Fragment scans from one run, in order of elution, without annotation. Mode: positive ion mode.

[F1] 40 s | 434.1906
<peaks>
434.1930 ... 100;
416.1766 ... 4;
374.1714 ... 4;
249.0755 ... 4;
240.1664 ... 4;
215.0897 ... 4;
203.0176 ... 4;
201.0696 ... 11;
183.1160 ... 5;
173.0754 ... 5;
169.0993 ... 15;
127.0849 ... 7;
112.0369 ... 5;
103.0386 ... 4
</peaks>

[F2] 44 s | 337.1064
<peaks>
337.1086 ... 100;
311.1944 ... 8;
289.0536 ... 8;
281.1505 ... 26;
248.0878 ... 8;
233.0903 ... 7;
212.9801 ... 7;
211.1483 ... 7;
205.0307 ... 7;
181.0655 ... 7;
142.0510 ... 7;
138.0584 ... 9;
126.0893 ... 11;
88.0415 ... 9
</peaks>

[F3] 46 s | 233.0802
<peaks>
233.0809 ... 100;
208.9796 ... 13;
204.0497 ... 10;
192.9824 ... 9;
190.9611 ... 16;
180.9823 ... 12;
162.9695 ... 21;
144.9531 ... 18;
143.9873 ... 13;
114.9712 ... 9;
108.0450 ... 9;
90.0516 ... 9;
84.9589 ... 17;
76.0386 ... 11
</peaks>

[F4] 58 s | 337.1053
<peaks>
337.1049 ... 100;
335.0962 ... 20;
317.0948 ... 23;
263.0423 ... 11;
261.0258 ... 10;
223.0494 ... 10;
205.0380 ... 20;
171.0633 ... 12;
170.0198 ... 11;
169.0159 ... 17;
166.0867 ... 31;
149.0136 ... 10;
115.0067 ... 12;
86.0951 ... 11
</peaks>

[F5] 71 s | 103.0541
<peaks>
103.0555 ... 100;
95.0533 ... 5;
84.9597 ... 26;
78.0406 ... 6;
77.0372 ... 14
</peaks>

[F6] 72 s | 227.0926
<peaks>
209.0798 ... 12;
208.0634 ... 10;
203.9988 ... 13;
200.7676 ... 10;
168.9232 ... 11;
167.0727 ... 27;
166.0830 ... 15;
149.0593 ... 100;
145.1015 ... 10;
120.0823 ... 16;
107.0429 ... 10;
105.0323 ... 45;
103.0537 ... 15;
88.9550 ... 11
</peaks>

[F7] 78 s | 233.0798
<peaks>
233.0802 ... 100;
214.1523 ... 19;
198.1465 ... 13;
181.0476 ... 24;
179.0143 ... 13;
164.9875 ... 18;
163.0274 ... 18;
162.9693 ... 42;
143.9986 ... 27;
136.9529 ... 19;
128.9868 ... 23;
125.9884 ... 17;
86.0969 ... 18;
84.9598 ... 40
</peaks>

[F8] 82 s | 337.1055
<peaks>
337.1077 ... 100;
326.0725 ... 9;
309.9071 ... 12;
309.1240 ... 12;
281.1618 ... 9;
234.9041 ... 9;
224.0979 ... 14;
217.0122 ... 9;
197.1234 ... 11;
187.0704 ... 9;
181.9469 ... 10;
168.9950 ... 10;
146.9732 ... 9;
133.0136 ... 9
</peaks>

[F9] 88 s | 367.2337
<peaks>
365.1360 ... 25;
281.0379 ... 4;
251.0768 ... 4;
239.0509 ... 4;
230.9929 ... 4;
196.1183 ... 11;
195.1096 ... 100;
195.0686 ... 5;
191.0239 ... 4;
169.0608 ... 4;
142.0384 ... 4;
114.0354 ... 4;
103.0554 ... 5;
86.0954 ... 5
</peaks>

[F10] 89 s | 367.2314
<peaks>
365.1440 ... 12;
291.9715 ... 3;
264.1183 ... 4;
252.1160 ... 5;
247.1030 ... 3;
243.0936 ... 4;
230.1298 ... 3;
221.9823 ... 4;
216.0900 ... 4;
196.1141 ... 6;
195.1113 ... 100;
173.9657 ... 3;
143.1177 ... 3;
137.0548 ... 3
</peaks>

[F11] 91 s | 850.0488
<peaks>
850.0417 ... 7;
809.0019 ... 19;
808.0038 ... 100;
676.9926 ... 8;
675.9742 ... 18;
655.9785 ... 9;
523.9507 ... 6;
319.9345 ... 9;
247.9277 ... 5;
245.9390 ... 12;
228.9048 ... 7;
227.9290 ... 7;
212.9174 ... 12;
175.9918 ... 6
</peaks>

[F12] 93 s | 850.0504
<peaks>
810.0172 ... 8;
809.0115 ... 24;
808.0012 ... 100;
675.9817 ... 19;
563.9648 ... 13;
429.1377 ... 8;
255.9413 ... 9;
246.9191 ... 9;
245.9387 ... 11;
237.9688 ... 8;
228.9137 ... 8;
227.9257 ... 16;
175.9907 ... 9;
149.9474 ... 8
</peaks>

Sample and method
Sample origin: Homo sapiens
Mass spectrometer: maXis
Clinical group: rotavirus vaccine responder
Extract: 90% ethanol
Cesarean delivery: No
Material: stool
Treatment: antibiotic use: Never
Title: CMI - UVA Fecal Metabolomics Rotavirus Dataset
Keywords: CMI, GNPS, Fecal, Metabolomics
